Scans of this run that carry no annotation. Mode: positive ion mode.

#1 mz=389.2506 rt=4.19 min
- Main peaks: 389.2516
- Other peaks: 58.9539 269.9214 292.9033 299.8996 301.8971 308.9075 318.9054 336.9175 338.9116 340.8920 346.8969 352.8676 354.9277 364.9113 370.8805 382.9172 387.2324

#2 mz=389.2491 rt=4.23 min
- Main peaks: 389.2498
- Other peaks: 202.1052 262.9194 263.9156 269.9190 282.8843 300.8930 318.9000 336.9138 337.3819 346.8987 350.8688 354.9208 364.9064 368.8856 370.8859 382.9212 387.2351

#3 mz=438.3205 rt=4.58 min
- Main peaks: 298.2007 338.2316 368.8859 378.8693 438.3227
- Other peaks: 85.0639 195.1400 292.8990 299.2023 322.8850 339.2319 350.8723 369.8722 379.8728 380.8681 386.8961 396.8786 397.8842

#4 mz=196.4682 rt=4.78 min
- Main peaks: 135.0449 156.9712 174.9813
- Other peaks: 107.0487 120.9549 125.0039 138.9637 158.9687 170.9605 176.9813 192.9833 194.9389

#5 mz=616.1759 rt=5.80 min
- Main peaks: 557.1628 616.1767
- Other peaks: 555.1636 556.1651 558.1642 559.1679 614.1807

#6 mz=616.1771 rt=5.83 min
- Main peaks: 557.1635 616.1778
- Other peaks: 498.1507 540.0088 555.1674 558.1653 559.1718 614.1816

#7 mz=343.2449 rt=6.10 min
- Main peaks: 343.2449
- Other peaks: 186.2202 340.3626 341.3586

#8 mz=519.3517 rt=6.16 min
- Main peaks: 184.0726 519.3505

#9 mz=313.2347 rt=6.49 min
- Main peaks: 184.0719 313.2351
- Other peaks: 104.1095 112.9893 123.1170 125.0014 131.0025 149.0114 149.0625 158.0407 167.0457 180.9598 198.9654 210.9673 216.9771 232.9343 264.9149

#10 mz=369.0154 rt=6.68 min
- Main peaks: 193.9435 247.9311 271.9279 327.8806

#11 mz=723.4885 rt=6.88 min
- Main peaks: 723.4866
- Other peaks: 184.0717 185.0807

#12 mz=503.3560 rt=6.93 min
- Main peaks: 283.2628 503.3550
- Other peaks: 102.0899 284.2668 380.3176 433.1932 473.1959

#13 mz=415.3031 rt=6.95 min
- Main peaks: 415.3028
- Other peaks: 86.0972 125.0010 163.0146 180.9536 184.0740 216.9737 308.9126 313.1996 319.1942 331.2152 337.2042 338.2083 339.2203 355.2188 359.2486 365.2345 368.8753

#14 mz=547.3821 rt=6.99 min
- Main peaks: 547.3817
- Other peaks: 146.9816 184.0736 341.3035 342.3095 461.2605 487.2794 488.2895 545.3658

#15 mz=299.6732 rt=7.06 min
- Main peaks: 86.0978 104.1058 131.0011 136.9296 149.0121 154.9417 172.9499 184.0733 190.9620 198.9667 216.9742 230.9299 266.9500
- Other peaks: 124.9994 180.9575 210.9692 228.9780 248.9405

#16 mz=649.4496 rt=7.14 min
- Main peaks: 649.4497
- Other peaks: 184.0734 534.7833 647.1923 647.7003

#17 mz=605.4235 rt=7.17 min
- Main peaks: 605.4226
- Other peaks: 104.1079 184.0729 419.8410 473.3072 474.3104 495.2336

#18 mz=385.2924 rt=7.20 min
- Main peaks: 283.2643 385.2918
- Other peaks: 86.0957 284.2637 324.3302 331.2159 332.8922

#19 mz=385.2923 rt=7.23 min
- Main peaks: 283.2624 385.2907
- Other peaks: 86.0974 296.8681 314.8758 324.3283 325.3291 373.2272

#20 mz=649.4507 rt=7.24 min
- Main peaks: 184.0721 649.4499
- Other peaks: 86.0966 459.8348 647.1909 647.6976

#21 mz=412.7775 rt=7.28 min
- Main peaks: 283.2624 337.2056 338.2058
- Other peaks: 86.0968 124.9988 163.0122 181.0259 184.0724 319.1940 320.1972 339.2186 340.2231 341.2370 347.2273 355.2175 359.2479 360.2511 368.8733

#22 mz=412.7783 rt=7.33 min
- Main peaks: 163.0149 337.2046
- Other peaks: 86.0975 125.0004 181.0258 184.0740 198.9714 283.2645 313.2013 319.1952 338.2059 339.2183 341.2383 355.2129 356.2168 359.2514 365.2386 370.8846

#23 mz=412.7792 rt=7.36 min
- Main peaks: 319.1960 337.2049
- Other peaks: 86.0962 124.9987 132.1015 163.0151 184.0740 311.2917 331.2133 338.2063 339.2184 341.2323 354.8747 355.2147 357.2308 359.2488 365.2355 368.8719

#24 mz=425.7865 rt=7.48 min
- Main peaks: 311.2945
- Other peaks: 85.0287

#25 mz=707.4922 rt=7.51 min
- Main peaks: 184.0732 707.4930
- Other peaks: 185.0759 311.2931 504.2699 628.2558

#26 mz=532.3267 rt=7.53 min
- Main peaks: 311.2950 312.2977 532.3289
- Other peaks: 102.0915 408.3451

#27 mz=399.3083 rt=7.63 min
- Main peaks: 399.3077
- Other peaks: 86.0966 124.9996 163.0162 175.0142 184.0703 198.9671 231.0795 269.9163 311.2944 312.2995 313.2056 321.2083 331.2144 337.2079 339.2193 340.2215 357.2304

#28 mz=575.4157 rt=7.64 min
- Main peaks: 575.4127
- Other peaks: 132.1030 206.0672 212.0559 230.0688 292.0124 303.1816 311.2906 342.8814 359.8701 410.8683 504.3426

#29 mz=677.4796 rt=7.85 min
- Main peaks: 184.0742 677.4823

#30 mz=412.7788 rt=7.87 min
- Main peaks: 311.2939 337.2048 338.2123 367.1940
- Other peaks: 86.0967 125.0002 163.0159 181.0253 184.0716 312.2970 319.1932 331.2177 339.2180 341.2330 355.2138 357.2244 359.2480 365.2384

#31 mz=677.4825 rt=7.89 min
- Main peaks: 184.0734 677.4796

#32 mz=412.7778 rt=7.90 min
- Main peaks: 311.2936 337.2047 338.2087
- Other peaks: 86.0979 125.0001 163.0167 181.0256 184.0726 216.9771 312.2953 319.1933 331.2149 339.2205 341.2382 355.2147 359.2437 365.2370 367.1936

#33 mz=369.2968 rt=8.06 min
- Main peaks: 369.2984
- Other peaks: 311.2916 317.1960 325.2139 337.2084 339.2086 341.1978

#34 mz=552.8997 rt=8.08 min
- Main peaks: 337.2038 355.2128 506.3604 507.3666
- Other peaks: 86.0963 163.0100 319.1921 338.2087 339.2162 341.2397 357.2303 359.2509 365.2357 441.1541 447.2904 478.3253 504.3441 530.3560

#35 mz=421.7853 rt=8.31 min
- Main peaks: 313.2032 331.2146
- Other peaks: 155.0107 220.9326 240.9144 295.1986 308.9049 314.2117 321.2193 332.2166 339.2249 343.1916 349.2232 357.2341

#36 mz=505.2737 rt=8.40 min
- Main peaks: 505.2727
- Other peaks: 301.2085 342.8820 419.1620 420.1646 443.1636 503.2642 503.3822

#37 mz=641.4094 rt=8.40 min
- Main peaks: 641.4064
- Other peaks: 184.0727 255.2297 283.2621 284.2637 285.2660 301.2185 311.2928 313.2054 331.2191 385.2679 387.2504 478.3281 505.2646 638.3841 639.3109 639.3898

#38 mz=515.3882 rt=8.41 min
- Main peaks: 515.3918
- Other peaks: 239.2353 257.2468 258.2507 313.2025 331.2178 478.3270 513.2736

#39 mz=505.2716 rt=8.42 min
- Main peaks: 505.2717
- Other peaks: 419.1609 420.1695 503.2677

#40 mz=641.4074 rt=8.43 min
- Main peaks: 641.4078
- Other peaks: 184.0708 255.2330 256.2302 283.2637 284.2632 301.2124 311.2929 312.3014 331.2181 478.3241 505.2715 606.4027 638.3818 639.3914

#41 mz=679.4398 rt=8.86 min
- Main peaks: 679.4396
- Other peaks: 184.0737 211.0940 423.1974 491.3318 505.3509 677.4752

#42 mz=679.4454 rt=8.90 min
- Main peaks: 679.4385
- Other peaks: 184.0753 423.1973 491.3321 505.3501 677.4403

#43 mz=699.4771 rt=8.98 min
- Main peaks: 699.4783
- Other peaks: 184.0723 226.9499 311.2959 664.9348 696.4650 697.4635

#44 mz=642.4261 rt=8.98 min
- Main peaks: 283.2637 311.2966 640.5864 642.4265
- Other peaks: 255.2314 256.2316 284.2653 312.2990 640.4437

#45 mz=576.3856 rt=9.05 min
- Main peaks: 576.3853
- Other peaks: 280.9128 537.3129 573.3792

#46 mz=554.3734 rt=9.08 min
- Main peaks: 554.3713
- Other peaks: 226.9439 551.3866 551.6337 552.4018

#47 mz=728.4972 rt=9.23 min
- Main peaks: 184.0718 728.5005
- Other peaks: 146.9821 339.2934 390.8471 528.7949 545.4541 550.7776

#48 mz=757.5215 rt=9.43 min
- Main peaks: 184.0730 757.5204
- Other peaks: 146.9816 185.0765

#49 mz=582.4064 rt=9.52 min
- Main peaks: 582.4034
- Other peaks: 158.9663 226.9535 240.9164 280.9095 308.9039 330.8846 348.8990 398.8724 400.8427 422.8244

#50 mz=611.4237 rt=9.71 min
- Main peaks: 611.4247
- Other peaks: 200.9480 255.2286 256.2368 283.2606

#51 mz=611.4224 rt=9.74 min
- Main peaks: 611.4243
- Other peaks: 255.2294 283.2627 284.2654 362.8233 402.8205 452.7995

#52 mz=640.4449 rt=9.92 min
- Main peaks: 283.2636 640.4467
- Other peaks: 255.2314 284.2647 311.2949 322.8636 362.8603 390.8536 458.8423 480.8016 526.8278 638.7361

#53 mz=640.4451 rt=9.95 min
- Main peaks: 283.2635 640.4472
- Other peaks: 226.9497 255.2282 311.2965 322.8633 362.8647 390.8528 458.8403

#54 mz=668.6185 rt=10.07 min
- Main peaks: 283.2628 284.2669 311.2946 312.2990 668.6183
- Other peaks: 226.9498 283.2250

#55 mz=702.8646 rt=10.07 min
- Main peaks: 158.9647 226.9509
- Other peaks: 90.9791 184.0749 227.9567 294.9395 362.9266 430.9094

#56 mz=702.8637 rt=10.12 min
- Main peaks: 226.9509
- Other peaks: 90.9770 158.9633 294.9391 362.9243

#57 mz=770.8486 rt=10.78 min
- Main peaks: 226.9508 362.9250
- Other peaks: 90.9778 158.9634 265.9610 294.9367 430.9127

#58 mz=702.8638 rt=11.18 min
- Main peaks: 158.9633 226.9500
- Other peaks: 90.9767 227.9535 265.9594 294.9411 362.9234 430.9126

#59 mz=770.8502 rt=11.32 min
- Main peaks: 226.9502 362.9271
- Other peaks: 158.9649 227.9545 294.9364 430.9143

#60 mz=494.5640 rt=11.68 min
- Main peaks: 90.9771 158.9630 226.9507 494.5658
- Other peaks: 492.5515

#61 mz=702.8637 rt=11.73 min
- Main peaks: 158.9634 226.9506 362.9254
- Other peaks: 90.9766 227.9537 294.9381 430.9121

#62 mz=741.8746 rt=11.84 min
- Main peaks: 158.9626 226.9498 265.9617
- Other peaks: 90.9776 129.9886 197.9749 266.9665 294.9372 333.9432 362.9284 401.9378 469.9206

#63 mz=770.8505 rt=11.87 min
- Main peaks: 226.9505 362.9264
- Other peaks: 158.9630 294.9387 430.9118

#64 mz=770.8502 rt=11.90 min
- Main peaks: 226.9508 362.9259
- Other peaks: 90.9770 158.9632 265.9603 294.9373 430.9117

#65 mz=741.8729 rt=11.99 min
- Main peaks: 129.9890 158.9636 226.9513 265.9615
- Other peaks: 90.9764 197.9747 227.9553 333.9517 362.9332 401.9374 430.9169 469.9224

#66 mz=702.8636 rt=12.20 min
- Main peaks: 158.9635 226.9505
- Other peaks: 90.9769 227.9557 362.9250 430.9121

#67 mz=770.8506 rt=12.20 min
- Main peaks: 226.9508 362.9266
- Other peaks: 90.9764 158.9633 294.9374 430.9137 709.5134 710.5185 768.5840

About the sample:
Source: Mus musculus
Instrument: impact
Preparation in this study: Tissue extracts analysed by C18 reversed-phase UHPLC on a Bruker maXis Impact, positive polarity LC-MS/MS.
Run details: method: C18 RP-UHPLC positive maXis Impact; material: vagina
Repository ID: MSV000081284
